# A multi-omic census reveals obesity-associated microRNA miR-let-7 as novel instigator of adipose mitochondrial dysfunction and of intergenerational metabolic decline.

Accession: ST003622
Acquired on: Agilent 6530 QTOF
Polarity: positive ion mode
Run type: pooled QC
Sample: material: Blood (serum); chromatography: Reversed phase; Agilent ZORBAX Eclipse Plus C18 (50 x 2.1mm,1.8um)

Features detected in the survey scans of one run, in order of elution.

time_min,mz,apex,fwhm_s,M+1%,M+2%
6.46,387.195,4.4e3,2,-,-
6.46,425.154,3.2e3,2,-,-
6.46,269.178,1.1e3,2,-,-
6.46,293.163,7.2e2,2,-,-
6.47,217.122,3.9e3,2,-,-
6.47,399.201,1.3e3,4,-,-
6.47,218.130,8.7e2,2,-,-
6.47,205.143,6.9e2,4,-,-
6.48,122.054,3.5e3,80,-,-
6.48,332.208,8.5e2,4,-,-
6.49,351.215,7.2e2,4,-,-
6.50,382.272,2.8e3,3,37,-
6.50,100.156,1.2e3,11,-,-
6.51,511.101,1.1e3,3,-,-
6.51,473.140,8.5e2,5,-,-
6.52,923.012,2.3e3,68,22,-
6.52,943.996,1.1e3,10,-,-
6.52,136.049,8.7e2,7,-,-
6.53,337.231,1.2e3,5,-,-
6.53,256.300,3.5e3,14,19,-
6.53,195.136,1.2e3,2,-,-
6.53,512.337,1.1e3,2,-,-
6.53,342.370,1.1e3,8,-,-
6.54,352.339,1.1e3,6,-,-
6.55,518.322,7.4e2,4,-,-
6.55,295.192,2.4e3,1,-,-
6.55,340.363,1.2e3,3,-,-
6.55,293.168,1.1e3,3,-,-
6.55,342.376,9.4e2,6,-,-
6.55,122.092,9.0e2,3,-,-
6.56,360.338,2.6e3,8,31,29
6.56,121.140,1.8e3,12,-,-
6.56,293.174,1.4e3,7,-,-
6.56,305.173,2.7e3,2,-,-
6.56,360.342,2.6e3,3,-,-
6.56,507.256,1.2e3,5,-,-
6.56,300.219,1.2e3,3,-,-
6.56,267.158,9.3e2,4,-,-
6.56,559.229,8.7e2,2,-,-
6.57,283.192,1.7e3,2,-,-
6.57,471.176,1.6e3,3,-,-
6.57,195.172,1.1e3,2,-,-
6.57,332.216,7.0e2,5,-,-
6.57,466.219,9.8e2,4,-,-
6.57,173.081,7.5e2,4,-,-
6.57,158.156,7.0e2,2,-,-
6.58,393.240,8.1e2,4,-,-
6.58,943.989,7.9e2,7,-,-
6.59,335.222,8.1e2,2,-,-
6.59,100.184,7.3e2,4,-,-
6.59,309.134,6.9e2,5,-,-
6.60,106.087,7.1e2,9,-,-
6.60,399.206,8.5e2,3,-,-
6.60,333.205,7.5e2,3,-,-
6.60,852.544,7.3e2,2,-,-
6.61,360.354,1.4e3,2,-,-
6.61,145.113,8.4e2,8,-,-
6.62,516.305,1.8e3,4,44,-
6.62,90.508,7.1e2,3,-,-
6.62,806.471,7.0e2,3,-,-
6.63,135.117,9.5e2,3,-,-
6.63,209.190,4.3e3,3,16,-
6.63,312.361,1.1e3,2,-,-
6.63,153.127,8.6e2,3,-,-
6.63,132.103,7.5e2,4,-,-
6.64,443.304,8.4e2,11,-,-
6.64,487.171,7.5e2,2,-,-
6.64,195.129,6.9e2,5,-,-
6.66,352.342,1.2e3,4,-,-
6.66,140.070,8.0e2,3,-,-
6.66,275.166,1.3e3,9,-,-
6.67,269.208,9.9e2,2,-,-
6.67,340.361,1.0e3,6,-,-
6.67,393.240,9.4e2,2,-,-
6.68,338.240,2.2e3,2,-,-
6.68,335.222,7.6e2,5,-,-
6.68,333.208,6.9e2,3,-,-
6.69,457.272,2.3e3,20,-,-
6.69,521.263,1.1e3,3,-,-
6.69,406.207,8.2e2,5,-,-
6.69,542.326,2.0e3,2,-,-
6.69,468.420,1.5e3,3,41,-
6.69,281.246,8.4e2,16,-,-
6.71,353.215,3.0e3,4,-,-
6.71,145.077,1.5e3,4,-,-
6.71,381.259,1.3e3,2,-,-
6.71,590.323,1.1e3,2,-,-
6.71,191.179,4.3e3,3,-,-
6.71,568.339,3.2e3,2,38,-
6.71,297.243,1.7e3,4,-,-
6.71,100.156,1.4e3,11,-,-
6.71,135.117,1.2e3,4,-,-
6.71,502.291,1.1e3,3,49,-
6.71,486.427,8.8e2,2,-,-
6.72,478.292,1.1e3,3,-,-
6.72,458.274,9.5e2,16,-,-
6.72,147.984,9.4e2,15,-,-
6.72,943.982,8.4e2,4,-,-
6.72,100.185,7.5e2,6,-,-
6.72,253.216,7.5e2,2,-,-
6.73,381.265,2.2e3,2,28,-
6.73,170.098,1.8e3,2,-,-
6.73,121.140,1.5e3,32,-,-
6.73,136.048,8.6e2,3,-,-
6.73,353.337,7.5e2,8,-,-
6.74,376.307,2.2e3,2,-,-
6.74,223.168,7.6e2,3,-,-
6.74,308.193,2.2e3,6,-,-
6.74,395.251,1.6e3,5,-,-
6.74,147.077,9.5e2,4,-,-
6.75,1034.749,1.3e3,4,89,-
6.76,285.207,1.6e3,5,-,-
6.76,406.207,9.6e2,2,-,-
6.76,140.067,9.0e2,7,-,-
6.76,321.237,8.6e2,10,-,-
6.76,409.240,7.0e2,2,-,-
6.76,566.322,3.8e3,3,34,-
6.76,323.162,2.3e3,4,-,-
6.76,399.354,1.1e3,4,-,-
6.76,864.508,8.2e2,6,-,-
6.76,746.443,8.0e2,3,64,-
6.77,331.198,7.8e2,5,-,-
6.77,147.985,7.7e2,3,-,-
6.77,393.251,1.1e3,3,-,-
6.77,443.301,9.1e2,6,-,-
6.78,184.986,8.5e2,13,-,-
6.78,434.332,1.2e3,9,-,-
6.79,363.214,2.6e3,3,26,-
6.79,610.310,1.8e3,3,33,-
6.79,558.291,1.4e3,3,-,-
6.79,411.253,8.9e2,6,-,-
6.79,136.052,7.5e2,9,-,-
6.79,281.177,7.4e2,3,-,-
6.79,114.068,1.4e3,10,-,-
6.79,558.300,1.3e3,2,-,-
6.79,341.234,1.0e3,3,-,-
6.79,351.216,8.4e2,2,-,-
6.79,355.268,7.9e2,3,-,-
6.79,121.171,7.0e2,2,-,-
6.80,395.256,1.2e3,7,-,-
6.80,382.441,2.1e3,2,-,-
6.80,455.312,7.9e2,2,-,-
6.81,340.388,2.9e3,2,-,-
6.81,143.031,1.3e3,5,-,-
6.81,386.399,9.6e2,2,-,-
6.81,178.123,9.5e2,9,-,-
6.82,195.124,7.6e2,8,-,-
6.82,406.202,9.5e2,2,-,-
6.82,147.983,9.3e2,3,-,-
6.82,351.211,7.6e2,6,-,-
6.83,209.154,3.0e3,2,-,-
6.83,501.169,1.7e3,5,-,-
6.83,443.308,1.1e3,3,-,-
6.83,333.189,7.2e2,2,-,-
6.84,481.235,7.9e2,6,-,-
6.84,114.067,1.7e3,19,-,-
6.84,274.179,7.6e2,3,-,-
6.85,275.166,2.3e3,8,-,-
6.85,352.339,1.6e3,18,-,-
6.85,447.347,8.9e2,9,43,-
6.85,997.705,7.2e2,3,-,-
6.86,158.153,8.2e2,8,-,-
6.86,355.271,7.9e2,2,-,-
6.86,353.340,7.5e2,2,-,-
6.87,60.045,4.0e3,43,-,-
6.87,118.086,9.7e2,11,-,-
6.87,145.076,1.6e3,3,-,-
6.87,342.373,1.1e3,17,-,-
6.88,182.189,9.2e2,18,-,-
6.89,319.225,1.4e3,7,-,-
6.89,145.113,9.5e2,3,-,-
6.89,256.299,3.1e3,2,-,-
6.90,923.017,1.6e3,10,24,-
6.90,287.161,1.3e3,1,-,-
6.90,271.154,7.5e2,10,-,-
6.91,354.289,2.1e3,2,-,-
6.91,804.483,1.3e3,5,-,-
6.91,922.551,1.0e3,4,71,-
6.91,124.086,8.2e2,13,-,-
6.91,968.621,7.2e2,4,-,-
6.91,542.329,7.2e2,3,-,-
6.92,293.174,2.2e3,9,-,-
6.92,391.282,7.7e2,2,-,-
6.92,197.153,7.1e2,2,-,-
6.93,327.078,3.0e3,2,-,-
6.93,297.245,9.1e2,11,-,-
6.93,121.169,8.3e2,19,-,-
6.93,393.243,1.8e3,4,39,-
6.93,340.359,1.1e3,6,-,-
6.93,447.340,8.7e2,4,-,-
6.93,90.507,7.8e2,5,-,-
6.94,147.077,8.2e2,4,-,-
6.94,353.339,8.0e2,4,-,-
6.94,195.127,7.1e2,7,-,-
6.94,406.201,1.2e3,3,-,-
6.94,261.130,9.6e2,4,-,-
6.94,371.259,8.2e2,3,-,-
6.94,335.213,7.1e2,4,-,-
6.95,293.177,1.8e3,2,-,-
6.95,321.213,9.7e2,2,-,-
